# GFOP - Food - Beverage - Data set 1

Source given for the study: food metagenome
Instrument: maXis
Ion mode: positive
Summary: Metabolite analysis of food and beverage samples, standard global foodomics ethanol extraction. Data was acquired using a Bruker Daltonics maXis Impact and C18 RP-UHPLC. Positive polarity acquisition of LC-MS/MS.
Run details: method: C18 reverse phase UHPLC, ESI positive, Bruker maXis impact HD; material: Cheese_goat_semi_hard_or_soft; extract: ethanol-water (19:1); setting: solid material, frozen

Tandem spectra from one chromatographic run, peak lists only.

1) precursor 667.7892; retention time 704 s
186.1285 2
313.2007 1
380.2454 1
380.7501 1
400.2709 1
409.2641 1
467.2924 1
475.2556 1
487.3326 1
505.3308 1
510.3220 1
525.3609 1
563.3774 1
621.4188 1
651.4381 3
651.7639 3
652.1074 1
652.4466 1
667.7888 100

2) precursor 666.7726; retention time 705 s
389.2519 3
409.2641 9
438.2922 7
467.3138 6
481.7955 3
505.3377 3
563.3742 3
651.4218 3
651.7686 9
652.1102 4
666.7712 100

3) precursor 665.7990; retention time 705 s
90.9780 29
380.2463 54
389.2509 35
409.2717 29
417.2425 31
429.2766 27
438.2849 27
447.2972 67
467.3101 56
487.3131 29
496.3282 55
496.8445 27
505.3409 64
510.3333 41
525.3488 27
554.8765 35
563.3824 27
621.4203 29
651.4342 99
651.7694 100
652.0884 34

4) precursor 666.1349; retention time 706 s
117.0946 57
157.1257 56
313.1996 69
371.2426 58
380.2430 52
380.7513 52
389.2516 96
409.2648 79
438.2941 90
447.2817 67
467.3109 51
467.8005 58
481.3063 70
496.3307 58
554.8656 47
621.4187 98
651.4286 59
651.7675 100
652.0972 55

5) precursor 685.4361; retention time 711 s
685.4363 100

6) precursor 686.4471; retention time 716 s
394.2465 3
670.7822 4
671.1101 3
671.4461 3
671.7812 3
683.3783 3
683.4304 4
686.4499 100

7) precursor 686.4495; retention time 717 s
409.2671 2
452.2952 5
496.3317 4
559.5184 2
568.8672 2
591.3684 3
670.7740 6
671.1110 6
671.4504 2
671.7924 4
683.4466 3
684.4388 3
686.4510 100

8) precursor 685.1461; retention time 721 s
117.0917 47
447.2990 56
467.3106 53
525.8543 55
559.5140 100
671.4615 54
671.7889 72

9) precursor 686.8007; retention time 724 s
244.1659 1
438.2865 1
447.2928 1
554.3673 1
621.4229 1
679.4565 1
683.4471 1
686.8014 100

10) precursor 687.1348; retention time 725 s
389.2539 1
409.2649 2
438.7845 1
447.2960 1
467.3065 1
467.8189 1
496.3299 2
505.3215 1
563.3738 1
621.4092 1
671.1133 1
684.4490 1
685.4382 9
687.1373 100

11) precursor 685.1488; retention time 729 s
409.2692 100
438.2890 59
467.8086 44
496.3346 52
554.3778 56
683.4590 68

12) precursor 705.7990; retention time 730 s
686.7891 8
687.1353 9
687.4661 6
690.1687 6
690.4594 7
690.7797 5
705.8006 100
